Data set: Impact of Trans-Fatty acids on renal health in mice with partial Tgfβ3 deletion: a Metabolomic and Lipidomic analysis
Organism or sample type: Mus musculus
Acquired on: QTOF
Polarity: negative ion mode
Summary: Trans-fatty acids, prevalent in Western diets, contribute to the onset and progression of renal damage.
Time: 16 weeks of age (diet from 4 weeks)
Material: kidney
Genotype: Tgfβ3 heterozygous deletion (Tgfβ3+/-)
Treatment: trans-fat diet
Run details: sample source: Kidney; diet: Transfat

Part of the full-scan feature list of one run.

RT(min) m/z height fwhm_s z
35.69 336.859 9.1e2 9 -
35.70 146.955 2.6e3 10 -
35.70 378.081 1.1e3 119 -
35.79 256.952 9.9e2 48 -
35.79 102.933 9.0e2 45 -
35.82 225.002 9.0e2 42 -
35.87 218.980 1.1e3 47 -
35.89 342.980 9.8e2 113 -
35.90 172.865 1.1e3 30 -
35.92 210.951 1.2e3 8 -
35.95 311.965 1.0e3 8 -
35.95 297.901 9.3e2 16 -
35.97 146.955 2.6e3 13 -
35.97 289.908 8.7e2 47 -
35.99 371.956 9.0e2 17 -
36.02 152.995 1.3e3 33 -
36.04 444.021 9.0e2 9 -
36.05 431.977 1.0e3 49 -
36.07 263.866 1.1e3 53 -
36.09 176.950 1.2e3 33 -
36.10 208.916 8.8e2 106 -
36.12 544.966 1.8e3 188 -
36.12 182.916 1.0e3 86 -
36.14 226.922 8.9e2 136 -
36.15 256.952 1.1e3 18 -
36.15 176.979 8.6e2 98 -
36.19 297.906 1.0e3 31 -
36.19 431.976 9.7e2 4 -
36.22 262.911 9.7e2 61 -
36.22 377.949 8.8e2 162 -
36.34 158.948 8.9e2 36 -
36.37 313.940 9.2e2 11 -
36.39 431.977 9.2e2 15 -
36.39 336.872 8.7e2 14 -
36.42 256.936 1.2e3 15 -
36.45 221.969 1.5e3 33 -
36.45 368.006 1.1e3 59 -
36.45 432.002 9.5e2 16 -
36.45 182.986 8.7e2 6 -
36.49 158.945 9.2e2 17 -
36.52 176.953 9.6e2 13 -
36.57 151.890 1.4e3 48 -
36.60 310.986 1.3e3 40 -
36.62 146.955 2.5e3 9 -
36.64 292.982 1.1e3 25 -
36.64 99.945 1.1e3 36 -
36.67 176.950 1.5e3 36 -
36.67 122.950 9.4e2 159 -
36.67 307.969 9.4e2 116 -
36.69 235.925 1.5e3 4 -
36.72 102.934 9.2e2 8 -
36.74 297.902 1.0e3 43 -
36.80 181.977 1.0e3 89 -
36.82 68.996 9.7e2 18 -
36.82 255.946 9.0e2 8 -
36.87 248.965 9.6e2 78 -
36.89 218.885 9.0e2 122 -
36.92 327.966 1.0e3 65 -
36.94 235.925 2.0e3 16 -
36.94 432.001 1.1e3 60 -
36.99 371.956 9.5e2 55 -
37.04 146.955 2.4e3 9 -
37.04 581.967 1.2e3 168 -
37.04 292.981 1.0e3 21 -
37.09 236.952 1.8e3 47 -
37.09 218.980 9.4e2 107 -
37.10 172.866 1.2e3 116 -
37.12 152.995 1.3e3 55 -
37.12 227.913 1.0e3 122 -
37.12 140.941 9.9e2 105 -
37.17 102.934 9.9e2 4 -
37.19 253.921 1.9e3 124 -
37.22 168.989 1.1e3 15 -
37.27 176.954 9.5e2 12 -
37.29 313.942 8.7e2 26 -
37.30 221.969 1.3e3 41 -
37.32 253.923 1.6e3 10 -
37.32 255.944 1.1e3 191 -
37.34 102.934 1.2e3 9 -
37.35 431.977 8.7e2 24 -
37.37 151.890 1.3e3 31 -
37.37 297.902 9.4e2 31 -
37.42 156.998 9.8e2 64 -
37.44 263.866 1.1e3 67 -
37.47 172.966 9.6e2 88 -
37.52 236.968 1.0e3 21 -
37.62 221.969 1.1e3 11 -
37.62 188.949 1.0e3 100 -
37.64 236.954 1.6e3 13 -
37.69 66.995 8.7e2 43 -
37.72 310.986 1.2e3 48 -
37.72 297.901 9.5e2 16 -
37.74 100.953 1.3e3 205 -
37.74 292.985 1.1e3 43 -
37.80 102.934 1.0e3 13 -
37.85 386.984 1.1e3 108 -
37.89 327.966 1.0e3 40 -
37.89 140.960 9.3e2 163 -
37.90 221.971 1.2e3 15 -
37.90 225.003 1.1e3 92 -
